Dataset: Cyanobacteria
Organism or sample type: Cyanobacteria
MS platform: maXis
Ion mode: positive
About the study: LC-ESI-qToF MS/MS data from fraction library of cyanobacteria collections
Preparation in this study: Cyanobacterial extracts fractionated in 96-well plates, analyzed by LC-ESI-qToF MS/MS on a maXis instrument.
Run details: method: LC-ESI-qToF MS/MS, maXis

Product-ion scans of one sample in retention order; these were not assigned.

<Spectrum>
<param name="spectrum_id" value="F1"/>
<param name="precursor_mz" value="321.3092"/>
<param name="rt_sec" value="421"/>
<m_z>119.087 121.064 137.058 147.118 201.156 219.173 277.181 304.239 305.244 318.705</m_z>
<intensity>38.7 34.2 35.3 39.9 28.6 45.9 100.0 39.1 28.6 54.5</intensity>
</Spectrum>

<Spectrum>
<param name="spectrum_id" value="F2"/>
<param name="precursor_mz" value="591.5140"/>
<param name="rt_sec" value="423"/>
<m_z>150.031 177.110 201.167 311.255 318.214 387.254 509.412 547.349 589.330 589.427</m_z>
<intensity>4.8 4.6 4.7 7.9 5.4 4.7 5.6 6.6 6.0 100.0</intensity>
</Spectrum>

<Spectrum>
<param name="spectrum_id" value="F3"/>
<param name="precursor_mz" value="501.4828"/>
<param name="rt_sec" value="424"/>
<m_z>168.135 175.116 189.048 231.088 319.141 344.216 351.054 358.278 358.760 363.229</m_z>
<intensity>79.7 95.3 87.5 85.9 79.7 100.0 82.8 84.4 85.9 78.2</intensity>
</Spectrum>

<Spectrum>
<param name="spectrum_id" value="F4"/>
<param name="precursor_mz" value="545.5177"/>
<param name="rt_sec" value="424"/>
<m_z>137.101 147.055 181.090 182.061 200.099 291.196 296.691 503.316 540.837 543.387</m_z>
<intensity>63.4 72.0 70.7 67.1 69.5 64.7 63.4 100.0 78.1 68.3</intensity>
</Spectrum>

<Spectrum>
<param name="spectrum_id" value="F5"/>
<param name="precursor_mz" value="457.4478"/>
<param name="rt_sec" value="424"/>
<m_z>97.097 109.063 117.074 153.090 161.080 277.222 283.199 345.166 373.240 382.472</m_z>
<intensity>100.0 96.5 91.2 98.3 94.7 94.7 96.5 98.3 91.2 91.2</intensity>
</Spectrum>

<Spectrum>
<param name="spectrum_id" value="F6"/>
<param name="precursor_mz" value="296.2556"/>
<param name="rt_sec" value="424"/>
<m_z>119.089 205.123 217.196 233.068 235.206 249.187 253.253 259.080 263.235 281.245</m_z>
<intensity>38.8 40.0 61.3 63.1 46.9 100.0 64.4 54.4 55.6 65.6</intensity>
</Spectrum>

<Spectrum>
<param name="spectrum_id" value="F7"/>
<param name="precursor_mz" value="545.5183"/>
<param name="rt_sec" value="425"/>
<m_z>117.033 177.162 247.087 325.256 326.901 389.265 464.252 501.270 543.337 543.391</m_z>
<intensity>33.1 31.2 33.1 33.7 30.6 33.7 31.2 31.8 47.8 100.0</intensity>
</Spectrum>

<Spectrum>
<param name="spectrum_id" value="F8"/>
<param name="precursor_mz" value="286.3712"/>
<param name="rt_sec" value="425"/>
<m_z>107.068 108.082 113.136 122.102 127.145 191.179 235.067 239.234 254.714 284.332</m_z>
<intensity>74.9 28.4 27.9 27.9 24.6 27.3 26.8 23.5 27.3 100.0</intensity>
</Spectrum>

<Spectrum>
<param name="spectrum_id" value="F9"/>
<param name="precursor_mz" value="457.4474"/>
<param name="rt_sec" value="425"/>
<m_z>209.198 218.109 296.695 336.150 342.697 397.949 437.343 440.325 441.317 442.335</m_z>
<intensity>79.0 75.3 63.0 64.2 72.9 65.4 100.0 64.2 80.3 66.7</intensity>
</Spectrum>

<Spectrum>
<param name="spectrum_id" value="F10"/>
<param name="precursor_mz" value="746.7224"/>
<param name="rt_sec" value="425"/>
<m_z>133.090 163.152 231.097 312.328 331.928 355.280 386.189 516.287 729.535 730.536</m_z>
<intensity>39.1 37.3 36.7 46.0 41.0 100.0 37.9 34.2 46.0 51.6</intensity>
</Spectrum>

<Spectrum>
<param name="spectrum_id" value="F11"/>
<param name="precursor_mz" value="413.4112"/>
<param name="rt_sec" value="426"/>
<m_z>123.114 137.059 159.116 161.130 173.128 257.180 322.159 345.238 407.761 411.367</m_z>
<intensity>81.4 85.7 82.9 87.1 82.9 100.0 81.4 82.9 88.6 91.4</intensity>
</Spectrum>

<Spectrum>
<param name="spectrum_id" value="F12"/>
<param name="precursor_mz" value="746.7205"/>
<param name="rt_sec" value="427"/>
<m_z>149.097 207.094 229.129 311.257 355.278 367.195 386.201 407.119 555.023 729.537</m_z>
<intensity>48.1 49.1 61.3 69.8 100.0 50.9 46.2 52.8 49.1 54.7</intensity>
</Spectrum>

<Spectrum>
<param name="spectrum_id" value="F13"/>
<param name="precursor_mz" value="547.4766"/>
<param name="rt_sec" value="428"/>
<m_z>107.088 207.045 258.277 289.135 301.205 489.407 503.323 529.370 533.291 545.401</m_z>
<intensity>4.2 4.0 4.0 4.2 4.8 3.6 4.6 6.4 3.9 100.0</intensity>
</Spectrum>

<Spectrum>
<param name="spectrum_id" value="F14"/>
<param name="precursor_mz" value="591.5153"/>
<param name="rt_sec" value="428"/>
<m_z>145.014 209.120 230.163 277.097 311.252 388.884 547.347 572.349 589.302 589.426</m_z>
<intensity>5.7 6.1 5.6 8.5 11.4 5.5 6.4 6.2 5.5 100.0</intensity>
</Spectrum>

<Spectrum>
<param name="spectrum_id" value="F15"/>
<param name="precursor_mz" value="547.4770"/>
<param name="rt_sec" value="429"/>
<m_z>136.085 283.198 297.181 387.113 465.377 503.327 504.329 527.356 545.403 545.478</m_z>
<intensity>2.6 4.7 3.5 2.9 3.1 3.3 3.9 3.2 100.0 4.2</intensity>
</Spectrum>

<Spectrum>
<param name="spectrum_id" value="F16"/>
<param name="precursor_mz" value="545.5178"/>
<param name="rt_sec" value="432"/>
<m_z>122.098 135.102 140.040 213.168 235.030 277.182 287.068 320.147 399.283 503.322</m_z>
<intensity>54.0 33.7 36.8 36.2 34.4 31.3 32.5 32.5 33.7 100.0</intensity>
</Spectrum>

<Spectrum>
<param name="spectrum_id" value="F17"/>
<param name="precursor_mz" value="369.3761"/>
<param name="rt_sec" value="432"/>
<m_z>105.069 137.131 205.097 208.143 221.107 291.270 325.237 367.213 367.281 367.328</m_z>
<intensity>24.7 22.2 18.4 18.8 18.8 21.3 18.4 20.9 100.0 20.1</intensity>
</Spectrum>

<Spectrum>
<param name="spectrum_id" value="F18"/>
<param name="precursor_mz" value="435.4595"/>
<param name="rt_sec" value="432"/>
<m_z>133.086 151.093 177.113 178.115 195.126 221.141 239.149 271.258 421.351 422.355</m_z>
<intensity>11.8 5.3 6.0 4.8 5.1 6.5 83.6 3.8 100.0 15.0</intensity>
</Spectrum>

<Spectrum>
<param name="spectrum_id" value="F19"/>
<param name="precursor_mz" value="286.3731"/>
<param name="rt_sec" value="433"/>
<m_z>107.068 107.099 127.144 183.211 203.251 222.161 245.234 249.066 284.292 284.328</m_z>
<intensity>50.4 23.3 22.1 21.7 20.8 24.6 25.4 20.0 33.8 100.0</intensity>
</Spectrum>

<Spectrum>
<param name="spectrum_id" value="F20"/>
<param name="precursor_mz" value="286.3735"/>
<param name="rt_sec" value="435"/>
<m_z>107.070 157.014 181.086 195.116 218.110 220.931 227.240 266.188 284.290 284.331</m_z>
<intensity>34.8 20.2 21.5 17.4 21.0 15.0 16.6 17.0 15.4 100.0</intensity>
</Spectrum>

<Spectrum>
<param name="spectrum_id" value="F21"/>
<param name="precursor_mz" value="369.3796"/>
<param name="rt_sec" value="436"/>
<m_z>111.116 137.069 277.094 317.176 321.239 322.142 328.195 332.183 350.280 367.275</m_z>
<intensity>44.0 41.4 43.1 39.6 54.3 41.4 38.8 39.6 42.2 100.0</intensity>
</Spectrum>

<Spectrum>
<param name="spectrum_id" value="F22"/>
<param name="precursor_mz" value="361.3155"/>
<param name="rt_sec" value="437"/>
<m_z>95.085 149.129 233.102 268.297 269.302 271.210 291.292 297.172 359.225 359.297</m_z>
<intensity>50.8 41.9 43.6 100.0 62.9 43.6 41.9 44.3 98.4 47.6</intensity>
</Spectrum>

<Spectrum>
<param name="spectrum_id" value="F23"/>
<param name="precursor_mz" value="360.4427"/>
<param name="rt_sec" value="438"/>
<m_z>91.055 151.099 173.018 184.121 224.154 268.298 269.303 278.141 289.271 358.290</m_z>
<intensity>7.1 7.4 10.4 8.2 11.1 100.0 22.6 7.3 8.8 14.7</intensity>
</Spectrum>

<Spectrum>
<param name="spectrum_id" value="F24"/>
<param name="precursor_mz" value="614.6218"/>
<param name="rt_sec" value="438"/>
<m_z>307.153 311.256 312.259 327.198 488.716 527.350 597.450 598.456 611.364 611.444</m_z>
<intensity>12.7 100.0 31.8 25.3 13.5 12.4 71.3 17.6 12.4 13.3</intensity>
</Spectrum>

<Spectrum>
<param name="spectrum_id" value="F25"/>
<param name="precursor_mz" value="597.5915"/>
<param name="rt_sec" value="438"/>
<m_z>133.083 177.111 221.105 221.138 293.145 311.256 312.258 415.257 531.384 595.377</m_z>
<intensity>10.6 8.1 7.5 7.6 7.7 100.0 23.6 9.9 14.1 11.8</intensity>
</Spectrum>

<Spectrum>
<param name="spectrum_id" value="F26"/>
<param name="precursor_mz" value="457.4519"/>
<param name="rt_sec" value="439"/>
<m_z>229.162 253.177 271.118 280.109 383.243 399.288 415.262 429.363 432.179 455.346</m_z>
<intensity>63.2 60.9 63.2 60.9 73.6 89.7 65.5 62.1 79.3 100.0</intensity>
</Spectrum>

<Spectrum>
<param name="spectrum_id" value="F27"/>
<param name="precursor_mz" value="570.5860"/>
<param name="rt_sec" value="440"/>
<m_z>133.087 183.211 203.122 283.995 297.196 315.279 371.226 430.720 553.431 554.436</m_z>
<intensity>25.0 10.4 12.3 10.4 10.6 14.8 27.6 11.5 100.0 42.4</intensity>
</Spectrum>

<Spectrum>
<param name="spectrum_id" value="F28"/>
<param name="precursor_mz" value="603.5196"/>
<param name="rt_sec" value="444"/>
<m_z>271.085 293.211 311.257 312.260 319.217 411.200 445.363 446.290 600.405 601.302</m_z>
<intensity>11.0 10.4 100.0 60.3 14.7 10.3 11.5 10.3 12.8 12.6</intensity>
</Spectrum>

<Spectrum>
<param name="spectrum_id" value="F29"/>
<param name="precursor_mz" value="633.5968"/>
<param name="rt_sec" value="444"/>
<m_z>143.054 311.255 319.223 343.224 344.227 362.933 511.394 512.406 631.290 631.347</m_z>
<intensity>13.0 57.8 13.7 100.0 17.9 21.0 29.9 21.2 18.8 41.8</intensity>
</Spectrum>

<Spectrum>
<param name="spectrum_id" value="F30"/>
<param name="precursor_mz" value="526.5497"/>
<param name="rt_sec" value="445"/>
<m_z>133.085 177.111 178.118 278.081 291.234 311.249 327.203 509.404 510.401 523.611</m_z>
<intensity>36.8 35.3 30.5 22.2 25.9 29.3 59.8 100.0 42.8 27.8</intensity>
</Spectrum>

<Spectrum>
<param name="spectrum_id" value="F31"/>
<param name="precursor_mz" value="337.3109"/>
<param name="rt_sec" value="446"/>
<m_z>110.032 149.092 194.127 209.117 223.131 235.129 236.132 263.159 319.226 335.218</m_z>
<intensity>43.5 91.0 86.6 40.0 43.4 100.0 21.1 49.7 42.4 21.1</intensity>
</Spectrum>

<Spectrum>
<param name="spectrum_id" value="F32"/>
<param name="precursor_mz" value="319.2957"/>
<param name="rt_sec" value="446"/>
<m_z>91.058 101.947 119.086 139.042 159.113 257.189 275.200 303.234 303.305 317.209</m_z>
<intensity>10.5 10.2 10.0 10.9 16.6 16.2 13.9 15.8 9.8 100.0</intensity>
</Spectrum>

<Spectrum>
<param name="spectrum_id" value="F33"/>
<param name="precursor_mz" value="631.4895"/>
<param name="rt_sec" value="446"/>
<m_z>311.258 317.208 319.224 320.229 321.235 337.240 343.221 485.341 511.397 513.399</m_z>
<intensity>24.8 34.8 100.0 36.0 19.2 21.9 46.1 15.6 45.4 14.4</intensity>
</Spectrum>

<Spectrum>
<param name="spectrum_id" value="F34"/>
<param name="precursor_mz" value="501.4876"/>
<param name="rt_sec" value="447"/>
<m_z>119.086 226.951 276.160 289.186 356.266 357.710 395.219 439.283 463.978 499.339</m_z>
<intensity>52.8 100.0 47.2 47.2 52.8 53.8 48.1 64.1 55.7 88.6</intensity>
</Spectrum>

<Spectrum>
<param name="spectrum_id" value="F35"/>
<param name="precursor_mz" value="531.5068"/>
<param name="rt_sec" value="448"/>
<m_z>252.098 286.347 451.187 454.168 455.993 466.123 475.166 515.350 529.280 529.395</m_z>
<intensity>30.5 31.0 33.3 30.5 38.5 31.6 31.6 36.2 100.0 72.4</intensity>
</Spectrum>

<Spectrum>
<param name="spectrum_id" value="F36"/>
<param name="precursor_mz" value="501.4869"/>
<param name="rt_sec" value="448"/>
<m_z>174.060 177.078 189.089 210.112 244.109 287.157 299.240 392.325 396.343 439.294</m_z>
<intensity>91.2 100.0 94.8 96.5 86.0 87.8 87.8 100.0 93.0 93.0</intensity>
</Spectrum>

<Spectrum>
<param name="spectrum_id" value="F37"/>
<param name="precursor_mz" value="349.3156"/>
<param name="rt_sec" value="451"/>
<m_z>151.096 152.102 262.189 263.198 303.192 304.199 331.213 333.300 334.299 347.254</m_z>
<intensity>43.8 10.8 13.5 13.5 31.3 25.8 12.8 16.6 13.5 100.0</intensity>
</Spectrum>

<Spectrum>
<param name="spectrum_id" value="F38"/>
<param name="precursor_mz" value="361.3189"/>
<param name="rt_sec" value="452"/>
<m_z>215.139 268.298 269.304 275.162 315.195 319.221 339.263 344.232 351.103 359.216</m_z>
<intensity>42.2 47.7 37.2 100.0 53.8 29.7 28.1 31.7 35.2 42.7</intensity>
</Spectrum>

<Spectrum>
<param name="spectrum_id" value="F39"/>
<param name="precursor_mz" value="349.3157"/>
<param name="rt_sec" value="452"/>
<m_z>135.118 151.097 180.092 228.189 259.171 262.190 299.117 303.195 347.256 347.295</m_z>
<intensity>10.9 38.8 11.3 11.3 13.8 23.2 11.3 35.5 100.0 13.3</intensity>
</Spectrum>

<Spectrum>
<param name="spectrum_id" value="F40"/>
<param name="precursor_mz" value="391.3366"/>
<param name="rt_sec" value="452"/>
<m_z>133.086 195.124 234.142 262.176 263.232 321.229 374.299 377.327 388.252 389.237</m_z>
<intensity>19.4 80.2 21.2 59.7 20.8 26.7 39.2 100.0 21.9 21.2</intensity>
</Spectrum>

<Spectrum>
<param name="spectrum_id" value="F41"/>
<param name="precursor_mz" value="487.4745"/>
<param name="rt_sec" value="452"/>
<m_z>144.095 275.156 311.268 324.213 405.367 415.249 455.289 472.343 479.348 485.346</m_z>
<intensity>77.1 100.0 75.7 91.4 78.5 92.8 97.1 98.6 80.0 94.3</intensity>
</Spectrum>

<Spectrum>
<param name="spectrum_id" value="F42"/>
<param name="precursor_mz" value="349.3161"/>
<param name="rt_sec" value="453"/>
<m_z>151.095 151.117 209.128 210.184 262.193 303.191 331.221 333.300 335.289 347.255</m_z>
<intensity>50.2 11.4 8.5 13.1 18.6 26.6 9.2 14.1 8.4 100.0</intensity>
</Spectrum>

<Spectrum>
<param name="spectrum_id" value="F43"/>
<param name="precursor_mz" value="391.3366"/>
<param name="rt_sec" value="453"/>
<m_z>133.085 195.123 262.179 311.255 353.167 367.172 377.325 377.372 378.327 389.272</m_z>
<intensity>22.4 68.4 49.3 17.2 17.0 15.4 100.0 18.3 15.1 17.2</intensity>
</Spectrum>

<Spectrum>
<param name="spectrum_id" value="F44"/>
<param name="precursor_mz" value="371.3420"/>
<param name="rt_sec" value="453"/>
<m_z>132.080 137.057 233.199 262.145 277.180 285.179 332.186 350.715 369.236 369.297</m_z>
<intensity>11.0 14.9 9.8 11.0 27.8 10.0 11.2 10.4 20.6 100.0</intensity>
</Spectrum>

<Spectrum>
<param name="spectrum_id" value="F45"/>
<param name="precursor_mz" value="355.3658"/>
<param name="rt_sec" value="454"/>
<m_z>171.004 189.016 271.093 272.097 353.172 353.211 353.265 353.302</m_z>
<intensity>3.7 11.5 20.5 6.8 100.0 24.9 6.0 33.5</intensity>
</Spectrum>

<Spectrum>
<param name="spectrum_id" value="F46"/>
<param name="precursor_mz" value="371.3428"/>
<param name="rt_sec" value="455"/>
<m_z>97.881 159.000 206.152 236.058 295.218 329.721 355.336 369.244 369.295 369.359</m_z>
<intensity>19.7 17.9 17.9 21.2 17.9 18.2 18.2 31.8 100.0 21.5</intensity>
</Spectrum>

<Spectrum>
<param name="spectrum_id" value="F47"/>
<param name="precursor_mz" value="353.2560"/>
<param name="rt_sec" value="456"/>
<m_z>151.095 171.006 189.016 190.018 271.093 272.097 289.106 335.293 349.222</m_z>
<intensity>6.0 7.5 27.3 5.0 100.0 15.6 3.0 2.8 3.2</intensity>
</Spectrum>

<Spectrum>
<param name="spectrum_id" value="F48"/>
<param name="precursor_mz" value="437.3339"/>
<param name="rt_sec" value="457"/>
<m_z>142.937 151.117 178.167 324.252 356.661 421.363 434.313 435.258 435.338 435.669</m_z>
<intensity>100.0 32.8 28.8 52.5 29.3 44.4 43.4 33.3 45.4 27.8</intensity>
</Spectrum>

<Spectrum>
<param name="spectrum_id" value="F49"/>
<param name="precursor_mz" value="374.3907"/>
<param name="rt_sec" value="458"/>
<m_z>166.087 191.140 203.067 228.035 238.784 296.041 305.169 335.258 350.175 372.256</m_z>
<intensity>100.0 60.7 58.5 66.3 65.2 71.9 62.9 64.1 61.8 73.1</intensity>
</Spectrum>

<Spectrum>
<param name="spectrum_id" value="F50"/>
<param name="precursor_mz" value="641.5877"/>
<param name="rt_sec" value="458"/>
<m_z>271.093 311.255 312.256 319.226 331.224 343.222 347.249 353.169 354.174 639.404</m_z>
<intensity>8.5 100.0 24.7 12.2 20.1 8.6 11.8 17.2 8.9 12.3</intensity>
</Spectrum>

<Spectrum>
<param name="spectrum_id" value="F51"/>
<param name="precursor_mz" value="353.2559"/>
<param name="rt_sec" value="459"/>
<m_z>151.149 171.005 189.015 267.165 271.095 272.095 273.178 335.294 347.255 351.197</m_z>
<intensity>4.4 7.2 43.7 4.5 100.0 19.6 6.1 14.9 4.2 4.7</intensity>
</Spectrum>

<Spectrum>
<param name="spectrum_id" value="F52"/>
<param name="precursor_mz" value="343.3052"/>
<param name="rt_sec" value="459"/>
<m_z>145.052 219.957 229.089 273.178 282.115 285.178 307.227 307.263 315.711 324.153</m_z>
<intensity>45.6 41.6 46.4 100.0 41.6 41.6 83.9 67.2 46.4 46.4</intensity>
</Spectrum>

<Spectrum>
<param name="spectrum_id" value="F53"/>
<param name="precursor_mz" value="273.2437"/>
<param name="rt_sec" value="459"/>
<m_z>149.135 212.208 219.114 226.228 229.216 230.220 231.226 248.236 271.093 271.203</m_z>
<intensity>15.5 24.4 13.1 13.9 45.3 100.0 23.7 13.1 15.3 14.8</intensity>
</Spectrum>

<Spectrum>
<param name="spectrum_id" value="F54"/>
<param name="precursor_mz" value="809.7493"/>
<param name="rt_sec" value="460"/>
<m_z>273.173 312.249 347.253 353.181 371.250 374.302 457.261 511.348 579.432 806.603</m_z>
<intensity>100.0 63.7 79.6 68.2 79.6 65.9 96.6 67.0 63.7 80.7</intensity>
</Spectrum>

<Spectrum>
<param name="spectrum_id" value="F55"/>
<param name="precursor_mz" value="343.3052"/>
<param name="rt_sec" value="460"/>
<m_z>190.022 195.144 244.102 273.180 293.245 307.221 308.268 315.213 341.109 341.206</m_z>
<intensity>32.5 32.5 35.5 97.6 33.1 100.0 37.4 38.0 47.0 34.9</intensity>
</Spectrum>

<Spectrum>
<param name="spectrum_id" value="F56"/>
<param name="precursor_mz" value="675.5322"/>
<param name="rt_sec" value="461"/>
<m_z>319.224 333.203 343.222 347.256 348.261 353.173 354.180 555.418 673.296 673.426</m_z>
<intensity>37.0 49.8 100.0 58.4 44.3 64.4 36.5 53.0 41.1 79.9</intensity>
</Spectrum>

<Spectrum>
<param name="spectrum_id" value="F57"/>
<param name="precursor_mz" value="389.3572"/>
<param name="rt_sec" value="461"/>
<m_z>122.067 225.125 230.198 267.162 303.188 304.194 319.226 329.254 387.250 387.370</m_z>
<intensity>35.8 37.8 35.1 47.7 34.4 33.8 69.6 33.8 100.0 44.4</intensity>
</Spectrum>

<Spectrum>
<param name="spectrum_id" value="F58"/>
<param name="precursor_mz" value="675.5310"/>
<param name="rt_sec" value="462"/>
<m_z>251.163 275.183 319.224 348.260 353.186 543.323 555.412 556.428 627.368 673.395</m_z>
<intensity>56.1 28.6 100.0 50.8 31.2 36.0 33.9 42.9 29.1 31.2</intensity>
</Spectrum>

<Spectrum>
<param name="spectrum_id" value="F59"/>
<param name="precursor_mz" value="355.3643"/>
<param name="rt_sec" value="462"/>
<m_z>135.116 139.075 181.156 267.163 271.091 285.177 303.179 332.218 353.172 353.268</m_z>
<intensity>69.2 44.9 43.3 45.4 47.0 48.1 38.9 50.3 39.5 100.0</intensity>
</Spectrum>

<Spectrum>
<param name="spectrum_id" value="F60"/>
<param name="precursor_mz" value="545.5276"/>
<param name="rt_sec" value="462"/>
<m_z>199.111 229.137 309.152 317.180 385.248 391.195 423.340 424.340 543.294 543.351</m_z>
<intensity>14.2 14.7 13.4 46.1 14.7 14.7 20.6 13.9 100.0 23.5</intensity>
</Spectrum>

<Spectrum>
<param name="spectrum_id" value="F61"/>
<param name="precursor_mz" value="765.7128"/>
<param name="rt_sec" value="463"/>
<m_z>115.036 241.095 251.160 401.944 408.306 409.304 513.388 762.362 762.427 763.426</m_z>
<intensity>56.4 54.5 100.0 57.4 70.3 94.0 63.3 58.4 58.4 70.3</intensity>
</Spectrum>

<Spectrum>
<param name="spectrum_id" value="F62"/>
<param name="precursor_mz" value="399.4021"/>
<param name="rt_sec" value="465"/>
<m_z>93.073 147.115 199.147 255.786 275.213 285.234 297.285 324.202 377.178 396.910</m_z>
<intensity>80.9 76.5 75.0 76.5 94.1 85.3 80.9 73.6 100.0 73.6</intensity>
</Spectrum>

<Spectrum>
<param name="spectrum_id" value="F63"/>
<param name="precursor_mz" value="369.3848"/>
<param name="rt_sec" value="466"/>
<m_z>127.115 178.849 189.167 217.208 268.288 278.061 306.728 307.250 353.320 367.224</m_z>
<intensity>39.7 37.0 45.2 38.4 35.6 51.4 41.8 45.2 39.1 100.0</intensity>
</Spectrum>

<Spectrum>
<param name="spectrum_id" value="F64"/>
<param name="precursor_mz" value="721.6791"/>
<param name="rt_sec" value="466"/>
<m_z>183.121 227.110 333.111 347.202 347.252 369.298 452.218 599.465 718.805 719.401</m_z>
<intensity>20.2 20.2 19.8 23.3 39.5 26.4 21.7 28.3 20.2 100.0</intensity>
</Spectrum>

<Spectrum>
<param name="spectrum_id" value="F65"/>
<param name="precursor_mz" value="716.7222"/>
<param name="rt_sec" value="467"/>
<m_z>287.159 313.088 341.165 369.297 388.318 389.277 503.306 574.408 617.460 713.436</m_z>
<intensity>28.8 28.8 31.0 100.0 29.9 31.5 32.1 29.9 32.6 40.2</intensity>
</Spectrum>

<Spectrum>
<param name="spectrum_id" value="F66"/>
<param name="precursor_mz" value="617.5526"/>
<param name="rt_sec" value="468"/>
<m_z>176.058 187.149 253.154 299.219 333.070 342.229 347.258 583.347 615.303 615.408</m_z>
<intensity>87.5 81.2 85.9 84.4 100.0 84.4 89.1 93.7 89.1 98.4</intensity>
</Spectrum>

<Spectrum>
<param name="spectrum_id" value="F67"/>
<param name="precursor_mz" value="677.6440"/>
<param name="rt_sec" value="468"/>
<m_z>257.066 288.300 341.199 347.261 352.359 353.199 357.212 367.254 369.292 675.379</m_z>
<intensity>56.9 50.4 74.3 100.0 47.7 69.7 52.3 48.6 69.7 51.4</intensity>
</Spectrum>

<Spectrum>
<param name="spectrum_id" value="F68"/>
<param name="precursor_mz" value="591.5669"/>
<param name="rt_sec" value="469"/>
<m_z>157.101 225.166 253.190 411.361 412.365 413.371 429.371 429.418 430.375 589.424</m_z>
<intensity>3.9 2.4 2.7 100.0 34.9 2.6 14.4 2.3 4.7 10.6</intensity>
</Spectrum>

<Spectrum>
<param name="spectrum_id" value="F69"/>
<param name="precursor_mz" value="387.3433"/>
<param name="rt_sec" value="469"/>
<m_z>167.068 181.079 262.170 287.162 300.207 341.209 342.217 369.232 370.243 385.232</m_z>
<intensity>12.8 15.1 12.0 12.0 16.8 100.0 22.6 17.0 17.0 57.8</intensity>
</Spectrum>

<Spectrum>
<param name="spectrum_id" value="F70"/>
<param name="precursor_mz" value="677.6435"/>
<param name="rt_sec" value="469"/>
<m_z>271.222 311.251 317.209 329.257 332.193 348.251 387.254 581.502 620.926 675.522</m_z>
<intensity>53.9 100.0 58.8 60.8 60.8 81.4 68.6 55.9 53.9 53.9</intensity>
</Spectrum>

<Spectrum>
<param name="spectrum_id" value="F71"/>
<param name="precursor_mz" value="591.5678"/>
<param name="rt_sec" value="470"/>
<m_z>239.181 411.361 412.365 413.369 429.371 430.372 589.427</m_z>
<intensity>2.2 100.0 30.3 3.7 10.2 3.8 7.3</intensity>
</Spectrum>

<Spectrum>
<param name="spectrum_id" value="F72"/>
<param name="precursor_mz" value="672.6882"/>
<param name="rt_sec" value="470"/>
<m_z>177.111 252.015 311.249 311.298 385.256 472.162 488.272 494.275 529.349 669.417</m_z>
<intensity>75.8 48.6 100.0 48.6 49.5 65.1 50.5 56.3 67.0 74.8</intensity>
</Spectrum>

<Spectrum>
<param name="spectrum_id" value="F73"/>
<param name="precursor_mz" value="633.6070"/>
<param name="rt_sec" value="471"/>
<m_z>319.240 331.195 349.217 498.797 498.895 613.478 626.218 631.262 631.423 631.485</m_z>
<intensity>58.5 47.5 47.5 48.3 63.5 62.7 51.7 66.1 100.0 54.2</intensity>
</Spectrum>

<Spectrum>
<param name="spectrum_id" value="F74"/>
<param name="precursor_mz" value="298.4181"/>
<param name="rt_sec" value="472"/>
<m_z>121.105 149.095 166.027 185.929 197.046 205.193 215.178 224.142 227.947 258.286</m_z>
<intensity>58.7 88.0 61.3 60.0 62.7 100.0 73.3 64.0 61.3 77.4</intensity>
</Spectrum>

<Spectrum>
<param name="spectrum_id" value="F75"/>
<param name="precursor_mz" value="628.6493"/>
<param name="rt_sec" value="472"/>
<m_z>174.068 281.098 343.188 345.238 373.161 453.254 485.359 611.473 613.474 626.251</m_z>
<intensity>30.2 36.6 32.6 41.3 30.2 29.1 44.8 98.2 100.0 36.1</intensity>
</Spectrum>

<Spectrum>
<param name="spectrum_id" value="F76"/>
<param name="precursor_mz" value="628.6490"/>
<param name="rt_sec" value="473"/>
<m_z>186.087 187.073 221.139 319.216 485.345 590.403 611.476 612.482 613.476 625.425</m_z>
<intensity>31.8 31.2 64.8 48.3 34.7 31.2 100.0 36.4 43.8 36.4</intensity>
</Spectrum>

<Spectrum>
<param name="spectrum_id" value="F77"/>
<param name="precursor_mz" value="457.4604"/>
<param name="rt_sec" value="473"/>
<m_z>109.071 139.153 190.057 212.124 232.097 316.210 345.249 425.371 455.223 455.338</m_z>
<intensity>62.1 73.6 70.1 70.1 58.6 69.0 100.0 60.9 58.6 90.8</intensity>
</Spectrum>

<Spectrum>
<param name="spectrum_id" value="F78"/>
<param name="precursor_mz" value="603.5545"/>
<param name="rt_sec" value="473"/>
<m_z>117.071 226.115 267.194 273.182 296.088 317.150 353.229 447.765 520.669 601.452</m_z>
<intensity>67.1 69.6 60.7 64.5 69.6 64.5 69.6 75.9 67.1 100.0</intensity>
</Spectrum>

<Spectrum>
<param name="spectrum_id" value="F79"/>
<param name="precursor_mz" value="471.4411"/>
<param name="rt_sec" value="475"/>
<m_z>109.100 140.082 215.129 256.110 263.157 318.212 393.121 417.765 454.451 469.300</m_z>
<intensity>44.0 36.6 40.3 39.6 38.1 36.6 76.9 37.3 36.6 100.0</intensity>
</Spectrum>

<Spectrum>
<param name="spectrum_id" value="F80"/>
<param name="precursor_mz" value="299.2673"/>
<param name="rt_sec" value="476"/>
<m_z>135.119 143.111 149.133 219.206 220.209 233.244 238.225 258.279 297.092 297.242</m_z>
<intensity>33.1 31.8 31.8 35.7 39.0 34.4 100.0 61.1 32.5 45.5</intensity>
</Spectrum>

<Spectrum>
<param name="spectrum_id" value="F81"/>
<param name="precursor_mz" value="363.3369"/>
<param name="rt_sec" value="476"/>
<m_z>133.100 207.135 234.159 235.130 235.160 263.163 275.160 301.218 317.210 361.236</m_z>
<intensity>12.2 11.8 100.0 11.5 10.9 12.6 13.8 15.9 13.5 72.6</intensity>
</Spectrum>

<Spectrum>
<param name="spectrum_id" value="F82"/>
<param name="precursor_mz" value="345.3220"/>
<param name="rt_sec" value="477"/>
<m_z>105.069 119.088 131.087 143.083 159.115 171.114 211.150 301.214 307.225 343.221</m_z>
<intensity>72.1 64.8 54.1 85.2 75.4 55.7 100.0 56.5 71.3 77.9</intensity>
</Spectrum>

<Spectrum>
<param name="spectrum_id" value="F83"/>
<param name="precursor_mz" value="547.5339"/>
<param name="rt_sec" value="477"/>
<m_z>259.278 277.174 293.178 311.187 312.189 329.201 330.204 403.260 539.228 545.401</m_z>
<intensity>11.4 11.4 90.4 100.0 35.1 35.5 14.1 13.1 11.6 84.8</intensity>
</Spectrum>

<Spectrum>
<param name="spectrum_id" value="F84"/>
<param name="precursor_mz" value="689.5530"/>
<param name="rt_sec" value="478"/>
<m_z>235.132 345.238 346.245 363.251 364.248 369.241 569.437 570.438 571.439 687.451</m_z>
<intensity>27.9 27.9 20.5 100.0 17.7 40.3 72.3 28.2 18.4 15.2</intensity>
</Spectrum>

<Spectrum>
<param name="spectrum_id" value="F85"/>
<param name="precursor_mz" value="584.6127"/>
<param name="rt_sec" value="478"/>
<m_z>177.112 219.215 293.177 299.194 311.187 329.192 547.400 552.341 565.402 567.451</m_z>
<intensity>33.3 39.0 42.7 41.3 100.0 48.8 98.6 39.0 44.6 88.7</intensity>
</Spectrum>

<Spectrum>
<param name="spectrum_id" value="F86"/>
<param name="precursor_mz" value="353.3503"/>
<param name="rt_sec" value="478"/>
<m_z>163.108 217.191 227.028 235.130 249.144 250.149 311.235 323.254 333.237 351.251</m_z>
<intensity>18.7 13.6 19.3 20.9 100.0 15.3 29.1 13.8 13.8 58.5</intensity>
</Spectrum>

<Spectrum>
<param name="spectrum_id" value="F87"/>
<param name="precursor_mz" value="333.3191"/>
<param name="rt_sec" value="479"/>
<m_z>149.093 205.161 239.237 240.239 309.248 311.190 313.274 331.173 331.228 331.263</m_z>
<intensity>20.9 26.2 33.1 50.0 19.2 55.6 29.1 22.5 19.9 100.0</intensity>
</Spectrum>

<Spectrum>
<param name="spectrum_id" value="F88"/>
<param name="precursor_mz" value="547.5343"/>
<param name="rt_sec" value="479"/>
<m_z>293.175 295.257 311.188 312.192 329.201 330.203 333.219 513.310 545.402 545.491</m_z>
<intensity>18.2 3.4 8.7 3.1 4.5 3.7 2.7 3.2 100.0 4.5</intensity>
</Spectrum>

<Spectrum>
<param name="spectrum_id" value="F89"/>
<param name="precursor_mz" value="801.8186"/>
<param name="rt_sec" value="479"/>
<m_z>293.178 294.179 311.190 312.189 329.199 363.252 469.293 547.403 548.408 565.422</m_z>
<intensity>81.3 13.8 79.3 16.1 14.8 14.6 17.7 100.0 27.8 17.6</intensity>
</Spectrum>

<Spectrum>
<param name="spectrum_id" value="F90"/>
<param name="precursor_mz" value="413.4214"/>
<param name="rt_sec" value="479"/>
<m_z>95.088 159.117 178.139 183.097 225.106 346.241 364.761 396.370 411.208 411.362</m_z>
<intensity>52.4 100.0 56.3 59.2 56.3 75.8 62.1 85.5 52.4 68.0</intensity>
</Spectrum>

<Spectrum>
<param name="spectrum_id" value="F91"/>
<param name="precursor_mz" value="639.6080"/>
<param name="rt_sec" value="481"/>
<m_z>299.196 300.199 333.242 345.239 363.251 364.253 385.234 386.240 387.243 637.409</m_z>
<intensity>64.5 22.4 18.9 17.6 39.6 23.1 100.0 20.9 12.6 17.0</intensity>
</Spectrum>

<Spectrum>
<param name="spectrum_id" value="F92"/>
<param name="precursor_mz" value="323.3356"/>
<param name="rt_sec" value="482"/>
<m_z>109.099 123.079 159.118 161.131 259.207 277.216 278.220 279.267 305.244 321.240</m_z>
<intensity>15.2 15.4 17.6 16.8 22.4 100.0 18.2 45.4 20.6 45.4</intensity>
</Spectrum>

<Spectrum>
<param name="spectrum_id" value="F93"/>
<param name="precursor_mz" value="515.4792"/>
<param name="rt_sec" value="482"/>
<m_z>161.139 205.123 287.169 342.140 373.215 415.210 469.356 478.814 497.434 505.288</m_z>
<intensity>74.7 57.9 72.3 62.7 79.5 66.3 100.0 61.5 68.7 59.0</intensity>
</Spectrum>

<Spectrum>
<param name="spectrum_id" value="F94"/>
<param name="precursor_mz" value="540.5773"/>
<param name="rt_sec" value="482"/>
<m_z>137.097 177.115 203.020 293.243 328.200 329.316 463.244 470.871 523.422 524.422</m_z>
<intensity>53.6 96.9 54.6 57.7 85.5 57.7 62.9 54.6 100.0 81.4</intensity>
</Spectrum>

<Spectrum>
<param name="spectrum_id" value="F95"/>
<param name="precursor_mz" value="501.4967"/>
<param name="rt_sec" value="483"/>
<m_z>159.102 159.974 226.949 249.275 260.205 363.251 383.338 384.359 480.221 499.360</m_z>
<intensity>31.9 30.1 42.8 35.0 35.6 100.0 33.1 31.3 31.9 44.0</intensity>
</Spectrum>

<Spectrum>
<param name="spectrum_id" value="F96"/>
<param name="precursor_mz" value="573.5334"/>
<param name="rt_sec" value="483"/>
<m_z>185.135 235.140 252.240 296.989 339.264 345.227 391.177 407.289 431.759 555.628</m_z>
<intensity>89.3 91.1 98.2 83.9 89.3 83.9 100.0 87.5 92.9 89.3</intensity>
</Spectrum>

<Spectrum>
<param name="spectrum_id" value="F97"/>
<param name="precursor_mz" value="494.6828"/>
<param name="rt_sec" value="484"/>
<m_z>133.084 135.084 241.254 270.315 414.363 471.765 479.393 480.403 492.323 492.410</m_z>
<intensity>36.7 23.4 29.4 23.4 23.4 23.9 100.0 29.8 29.4 32.1</intensity>
</Spectrum>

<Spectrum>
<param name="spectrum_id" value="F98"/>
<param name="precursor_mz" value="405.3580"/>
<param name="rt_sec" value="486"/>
<m_z>109.100 149.025 195.121 245.118 277.146 305.262 357.186 363.247 374.212 403.279</m_z>
<intensity>81.9 85.2 81.9 86.9 78.7 80.3 91.8 88.5 91.8 100.0</intensity>
</Spectrum>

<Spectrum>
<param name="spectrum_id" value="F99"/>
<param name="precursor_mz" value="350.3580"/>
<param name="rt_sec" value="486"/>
<m_z>147.141 160.138 161.129 193.122 221.111 305.214 311.150 334.273 347.251 348.258</m_z>
<intensity>33.0 34.6 34.1 29.6 40.2 59.2 34.1 36.3 34.6 100.0</intensity>
</Spectrum>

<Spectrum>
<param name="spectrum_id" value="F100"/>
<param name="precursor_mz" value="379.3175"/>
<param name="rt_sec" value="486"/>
<m_z>137.060 230.100 249.190 283.207 297.140 299.190 305.214 310.271 312.254 377.272</m_z>
<intensity>40.0 32.1 30.3 30.9 30.3 49.7 100.0 34.5 34.5 38.8</intensity>
</Spectrum>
